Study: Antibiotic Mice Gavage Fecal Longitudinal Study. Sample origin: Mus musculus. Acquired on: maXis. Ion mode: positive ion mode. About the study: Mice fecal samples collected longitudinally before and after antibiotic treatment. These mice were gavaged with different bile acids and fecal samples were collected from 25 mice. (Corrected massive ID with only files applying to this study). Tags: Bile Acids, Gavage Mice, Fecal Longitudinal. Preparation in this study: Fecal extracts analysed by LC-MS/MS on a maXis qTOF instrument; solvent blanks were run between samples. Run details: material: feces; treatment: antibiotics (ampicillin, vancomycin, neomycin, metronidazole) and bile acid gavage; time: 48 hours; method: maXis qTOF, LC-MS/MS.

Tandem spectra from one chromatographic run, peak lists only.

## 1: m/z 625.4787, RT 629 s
peaks <- data.frame(mz = c(105.075, 149.945, 179.138, 181.123, 236.140, 261.151, 274.919, 283.276, 287.901, 289.944, 313.958, 331.960, 352.955, 393.967, 395.963, 413.960, 416.975, 435.973, 476.004, 477.988, 540.003, 541.016, 542.013, 558.011, 564.338, 622.028, 623.028, 625.486),
  intensity = c(0.037, 0.027, 0.033, 0.033, 0.030, 0.031, 0.032, 0.028, 0.030, 0.027, 0.029, 0.038, 0.045, 0.123, 0.027, 0.044, 0.048, 0.037, 0.053, 0.038, 0.112, 0.075, 0.080, 0.106, 0.027, 1.000, 0.265, 0.043))

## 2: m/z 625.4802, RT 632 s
peaks <- data.frame(mz = c(137.059, 191.962, 206.963, 267.946, 269.940, 292.936, 337.140, 351.966, 393.969, 394.963, 414.985, 415.964, 455.985, 475.992, 478.002, 540.013, 541.006, 557.997, 558.030, 621.921, 621.969, 622.032, 623.034),
  intensity = c(0.036, 0.045, 0.041, 0.054, 0.033, 0.047, 0.034, 0.064, 0.052, 0.046, 0.046, 0.036, 0.043, 0.068, 0.072, 0.163, 0.063, 0.070, 0.061, 0.044, 0.087, 1.000, 0.331))

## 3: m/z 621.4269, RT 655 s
peaks <- data.frame(mz = c(188.072, 216.921, 226.949, 279.054, 351.690, 361.009, 364.212, 445.365, 618.455, 619.425),
  intensity = c(0.550, 1.000, 0.550, 0.558, 0.483, 0.550, 0.508, 0.475, 0.542, 0.533))

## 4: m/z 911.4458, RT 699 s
peaks <- data.frame(mz = c(158.964, 226.951, 227.951, 247.173, 294.938, 640.503),
  intensity = c(0.126, 1.000, 0.059, 0.048, 0.181, 0.043))

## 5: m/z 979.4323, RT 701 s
peaks <- data.frame(mz = c(158.967, 216.916, 218.917, 223.934, 226.950, 227.951, 244.016, 294.947, 360.932, 362.894, 362.929, 640.492),
  intensity = c(0.118, 0.054, 0.062, 0.058, 1.000, 0.106, 0.054, 0.055, 0.048, 0.060, 0.090, 0.054))

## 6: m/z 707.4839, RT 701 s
peaks <- data.frame(mz = c(90.978, 138.096, 158.967, 162.050, 175.032, 303.233, 325.176, 337.270, 359.254, 495.265, 497.255, 551.333, 607.403, 639.418, 639.494, 640.431, 640.499, 641.500, 642.498),
  intensity = c(0.032, 0.021, 0.024, 0.026, 0.020, 0.105, 0.022, 0.041, 0.083, 0.036, 0.021, 0.028, 0.036, 0.080, 1.000, 0.035, 0.364, 0.112, 0.035))

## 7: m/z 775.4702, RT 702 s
peaks <- data.frame(mz = c(90.979, 114.106, 156.989, 161.015, 281.992, 570.408, 639.494, 640.438, 640.498, 642.463),
  intensity = c(0.107, 0.054, 0.065, 0.073, 0.049, 0.051, 1.000, 0.088, 0.357, 0.048))

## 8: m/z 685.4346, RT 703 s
peaks <- data.frame(mz = c(685.001, 685.268, 685.435, 685.538),
  intensity = c(0.006, 0.012, 1.000, 0.009))

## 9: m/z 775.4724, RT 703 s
peaks <- data.frame(mz = c(109.080, 111.094, 116.109, 303.231, 359.258, 639.496, 640.494, 641.503),
  intensity = c(0.041, 0.094, 0.056, 0.070, 0.131, 1.000, 0.417, 0.140))

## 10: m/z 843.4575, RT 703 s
peaks <- data.frame(mz = c(90.974, 91.981, 158.963, 179.064, 180.153, 222.986, 224.976, 226.950, 227.948, 354.912, 413.233, 639.487, 640.493),
  intensity = c(0.135, 0.046, 0.535, 0.044, 0.048, 0.089, 0.064, 1.000, 0.048, 0.057, 0.047, 0.206, 0.093))

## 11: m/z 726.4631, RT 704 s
peaks <- data.frame(mz = c(685.434, 686.435, 687.440),
  intensity = c(1.000, 0.407, 0.109))

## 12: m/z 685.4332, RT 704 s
peaks <- data.frame(mz = c(685.288, 685.433),
  intensity = c(0.019, 1.000))

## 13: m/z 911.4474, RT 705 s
peaks <- data.frame(mz = c(124.086, 158.964, 189.051, 224.980, 226.951, 227.955, 245.104, 247.164, 248.167, 294.938, 639.472),
  intensity = c(0.094, 0.093, 0.070, 0.048, 1.000, 0.060, 0.054, 0.283, 0.098, 0.114, 0.057))

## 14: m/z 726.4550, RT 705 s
peaks <- data.frame(mz = c(685.295, 685.435, 686.357, 686.442, 687.443),
  intensity = c(0.024, 1.000, 0.034, 0.462, 0.105))

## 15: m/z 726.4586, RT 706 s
peaks <- data.frame(mz = c(685.436, 686.439, 687.439, 703.428),
  intensity = c(1.000, 0.477, 0.114, 0.021))

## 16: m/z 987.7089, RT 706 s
peaks <- data.frame(mz = c(132.987, 162.052, 175.131, 206.140, 215.120, 226.955, 235.166, 264.176, 326.374, 327.382, 352.904, 465.340, 533.354, 578.965, 584.394, 661.468, 945.010),
  intensity = c(0.048, 0.047, 0.054, 0.047, 0.060, 0.077, 0.062, 0.103, 1.000, 0.175, 0.045, 0.054, 0.049, 0.046, 0.060, 0.045, 0.059))

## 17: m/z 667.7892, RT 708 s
peaks <- data.frame(mz = c(117.090, 175.132, 186.122, 197.114, 226.947, 233.176, 234.171, 244.169, 247.826, 267.156, 273.184, 303.232, 322.208, 322.703, 342.225, 351.227, 371.236, 389.241, 409.272, 410.263, 438.280, 438.801, 447.289, 448.220, 496.316, 497.326, 504.328, 505.346, 506.337, 563.370, 564.377, 621.416, 622.422, 623.981, 665.505, 667.787),
  intensity = c(0.366, 0.153, 0.246, 0.073, 0.177, 0.139, 0.071, 0.089, 0.142, 0.068, 0.078, 0.067, 0.070, 0.074, 0.083, 0.133, 0.062, 0.100, 0.103, 0.064, 0.105, 0.093, 0.290, 0.065, 0.092, 0.070, 0.073, 0.084, 0.066, 0.113, 0.139, 0.158, 0.065, 0.062, 0.065, 1.000))

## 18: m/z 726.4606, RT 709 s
peaks <- data.frame(mz = c(133.978, 158.949, 176.062, 205.077, 215.148, 216.919, 254.894, 402.203, 457.337, 685.347, 685.436, 686.432, 687.461, 688.415, 726.471),
  intensity = c(0.047, 0.032, 0.047, 0.037, 0.033, 0.046, 0.034, 0.033, 0.037, 0.053, 1.000, 0.564, 0.107, 0.035, 0.037))

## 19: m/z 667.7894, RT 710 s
peaks <- data.frame(mz = c(117.090, 175.132, 186.102, 186.124, 215.142, 228.822, 233.176, 234.168, 247.829, 267.156, 273.185, 286.836, 292.215, 313.203, 331.206, 342.225, 380.241, 387.230, 389.257, 409.215, 409.267, 438.286, 439.281, 447.286, 463.172, 467.301, 467.777, 467.814, 505.337, 563.379, 564.376, 583.394, 621.415, 622.427, 665.496, 667.792),
  intensity = c(0.165, 0.092, 0.081, 0.248, 0.290, 0.086, 0.143, 0.088, 0.097, 0.083, 0.128, 0.080, 0.095, 0.127, 0.137, 0.105, 0.206, 0.092, 0.280, 0.085, 0.235, 0.170, 0.123, 0.090, 0.084, 0.171, 0.081, 0.104, 0.224, 0.234, 0.119, 0.091, 0.156, 0.107, 0.097, 1.000))

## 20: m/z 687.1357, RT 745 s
peaks <- data.frame(mz = c(115.077, 117.089, 157.103, 175.132, 186.126, 233.177, 244.170, 247.828, 267.175, 273.185, 302.716, 313.199, 331.228, 342.221, 371.239, 380.244, 389.255, 409.266, 409.757, 429.275, 438.288, 438.795, 447.292, 467.316, 467.804, 496.324, 496.838, 505.336, 506.330, 563.378, 583.376, 621.415, 679.473, 680.474, 685.431, 687.139),
  intensity = c(0.042, 0.050, 0.119, 0.067, 0.193, 0.058, 0.069, 0.053, 0.088, 0.083, 0.046, 0.078, 0.046, 0.101, 0.074, 0.103, 0.071, 0.109, 0.055, 0.060, 0.161, 0.042, 0.107, 0.031, 0.033, 0.092, 0.035, 0.076, 0.036, 0.066, 0.036, 0.093, 0.078, 0.031, 0.100, 1.000))

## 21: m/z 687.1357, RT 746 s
peaks <- data.frame(mz = c(99.081, 117.093, 157.101, 175.135, 186.124, 215.140, 226.955, 229.155, 233.174, 244.171, 245.169, 247.831, 273.181, 302.211, 313.197, 331.204, 351.224, 371.240, 372.243, 389.261, 409.267, 409.764, 410.260, 429.277, 438.314, 447.298, 466.309, 467.810, 487.321, 505.336, 506.331, 563.369, 621.411, 679.463, 685.432, 687.139),
  intensity = c(0.045, 0.053, 0.092, 0.048, 0.155, 0.104, 0.053, 0.044, 0.068, 0.076, 0.043, 0.059, 0.082, 0.048, 0.167, 0.055, 0.110, 0.074, 0.042, 0.060, 0.115, 0.046, 0.047, 0.053, 0.047, 0.109, 0.074, 0.044, 0.056, 0.104, 0.064, 0.058, 0.074, 0.118, 0.183, 1.000))

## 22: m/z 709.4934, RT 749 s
peaks <- data.frame(mz = c(99.079, 147.000, 158.980, 213.006, 216.921, 257.030, 339.277, 370.974, 641.405, 641.509, 642.515, 643.513),
  intensity = c(0.079, 0.051, 0.057, 0.046, 0.049, 0.058, 0.072, 0.052, 0.060, 1.000, 0.493, 0.158))

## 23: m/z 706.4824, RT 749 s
peaks <- data.frame(mz = c(115.078, 158.962, 226.953, 297.684, 299.120, 438.138, 641.418, 641.513, 642.513),
  intensity = c(0.074, 0.079, 0.072, 0.044, 0.044, 0.044, 0.100, 1.000, 0.208))

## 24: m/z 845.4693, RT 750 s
peaks <- data.frame(mz = c(158.962, 226.948, 227.022, 227.959, 228.947, 641.503, 711.599),
  intensity = c(0.214, 1.000, 0.060, 0.112, 0.055, 0.125, 0.055))

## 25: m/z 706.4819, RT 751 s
peaks <- data.frame(mz = c(135.006, 147.031, 197.111, 294.241, 339.287, 641.511, 642.440, 642.510),
  intensity = c(0.050, 0.045, 0.050, 0.046, 0.058, 1.000, 0.110, 0.397))

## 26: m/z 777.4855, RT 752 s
peaks <- data.frame(mz = c(117.095, 156.999, 158.964, 162.050, 226.950, 361.277, 463.975, 641.514, 642.512, 643.427, 644.536, 670.958),
  intensity = c(0.047, 0.061, 0.152, 0.049, 0.066, 0.051, 0.042, 1.000, 0.481, 0.042, 0.062, 0.042))

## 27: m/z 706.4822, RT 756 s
peaks <- data.frame(mz = c(87.047, 158.963, 204.132, 226.953, 297.001, 311.284, 355.072, 470.917, 569.045, 621.423, 622.428, 641.349, 641.458, 641.510, 642.507),
  intensity = c(0.044, 0.030, 0.030, 0.050, 0.039, 0.032, 0.035, 0.030, 0.042, 0.033, 0.036, 0.036, 0.118, 1.000, 0.223))

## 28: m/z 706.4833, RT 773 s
peaks <- data.frame(mz = c(157.079, 157.122, 186.125, 206.138, 215.143, 226.950, 233.174, 244.163, 247.823, 273.187, 291.214, 298.971, 302.205, 302.707, 313.202, 322.194, 331.212, 362.927, 380.745, 409.268, 409.762, 437.278, 438.288, 438.789, 447.294, 458.316, 467.308, 496.318, 505.330, 554.367, 563.372, 564.380, 603.412, 621.414, 679.457, 706.487),
  intensity = c(0.130, 0.236, 0.310, 0.173, 0.394, 0.300, 0.351, 0.479, 0.132, 0.278, 0.153, 0.130, 0.168, 0.129, 0.140, 0.135, 0.237, 0.183, 0.278, 0.365, 0.250, 0.139, 0.233, 0.202, 0.259, 0.124, 0.223, 0.163, 0.172, 0.134, 0.207, 0.124, 0.147, 0.231, 0.207, 1.000))

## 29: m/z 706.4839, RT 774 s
peaks <- data.frame(mz = c(90.977, 117.090, 157.108, 175.135, 186.125, 197.107, 215.137, 226.948, 244.170, 247.833, 265.956, 267.180, 273.188, 302.205, 305.873, 313.198, 322.202, 325.223, 331.211, 371.739, 380.745, 389.248, 390.247, 409.267, 430.921, 438.289, 447.287, 467.307, 496.321, 505.335, 525.345, 554.364, 563.359, 621.412, 679.457, 706.485),
  intensity = c(0.047, 0.055, 0.062, 0.067, 0.141, 0.046, 0.069, 0.112, 0.083, 0.134, 0.043, 0.115, 0.048, 0.108, 0.045, 0.075, 0.045, 0.046, 0.078, 0.045, 0.074, 0.080, 0.052, 0.106, 0.065, 0.073, 0.146, 0.070, 0.072, 0.079, 0.063, 0.044, 0.044, 0.046, 0.062, 1.000))

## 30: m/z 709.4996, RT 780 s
peaks <- data.frame(mz = c(115.078, 157.118, 186.126, 215.959, 226.948, 251.180, 255.164, 302.710, 308.954, 326.169, 389.258, 436.957, 439.187, 517.342, 542.931, 642.494, 645.315, 706.157, 706.488, 706.717, 706.819, 707.147, 707.473, 707.547, 707.829),
  intensity = c(0.075, 0.046, 0.059, 0.054, 0.084, 0.054, 0.067, 0.052, 0.053, 0.050, 0.050, 0.068, 0.047, 0.065, 0.045, 0.084, 0.049, 0.731, 1.000, 0.103, 0.726, 0.181, 0.081, 0.049, 0.068))

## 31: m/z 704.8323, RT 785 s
peaks <- data.frame(mz = c(99.078, 117.090, 157.124, 175.129, 177.119, 186.124, 197.116, 206.136, 215.143, 226.952, 233.174, 244.168, 247.832, 273.184, 313.200, 322.199, 331.210, 362.921, 380.239, 389.253, 409.268, 409.766, 438.285, 447.289, 467.303, 496.323, 496.836, 505.336, 525.350, 561.350, 563.380, 583.899, 621.420, 669.447, 679.458, 680.456),
  intensity = c(0.293, 0.527, 0.533, 0.478, 0.249, 1.000, 0.190, 0.298, 0.724, 0.207, 0.385, 0.528, 0.375, 0.357, 0.298, 0.301, 0.252, 0.241, 0.357, 0.564, 0.588, 0.216, 0.393, 0.608, 0.584, 0.486, 0.183, 0.409, 0.328, 0.191, 0.470, 0.187, 0.610, 0.177, 0.395, 0.229))

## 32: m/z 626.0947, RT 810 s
peaks <- data.frame(mz = c(86.100, 158.093, 183.156, 217.082, 226.119, 245.071, 272.179, 289.957, 485.081, 487.246, 582.962, 622.029, 623.036, 624.038),
  intensity = c(0.096, 0.074, 0.046, 0.067, 0.046, 0.143, 0.063, 0.049, 0.051, 0.071, 0.050, 0.284, 1.000, 0.277))

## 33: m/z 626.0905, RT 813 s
peaks <- data.frame(mz = c(217.079, 240.856, 245.078, 282.888, 284.127, 284.209, 316.119, 325.183, 475.818, 477.001, 498.158, 510.213, 516.925, 555.682, 562.250, 622.039, 622.951, 623.031, 624.034),
  intensity = c(0.079, 0.045, 0.090, 0.060, 0.045, 0.046, 0.056, 0.061, 0.056, 0.051, 0.053, 0.046, 0.052, 0.052, 0.053, 0.154, 0.056, 1.000, 0.475))

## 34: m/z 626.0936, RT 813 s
peaks <- data.frame(mz = c(110.074, 157.135, 168.070, 217.081, 226.121, 245.075, 295.909, 316.066, 415.978, 432.176, 500.271, 540.005, 622.025, 623.037, 624.034),
  intensity = c(0.045, 0.050, 0.040, 0.055, 0.045, 0.095, 0.045, 0.047, 0.047, 0.042, 0.051, 0.042, 0.259, 1.000, 0.331))
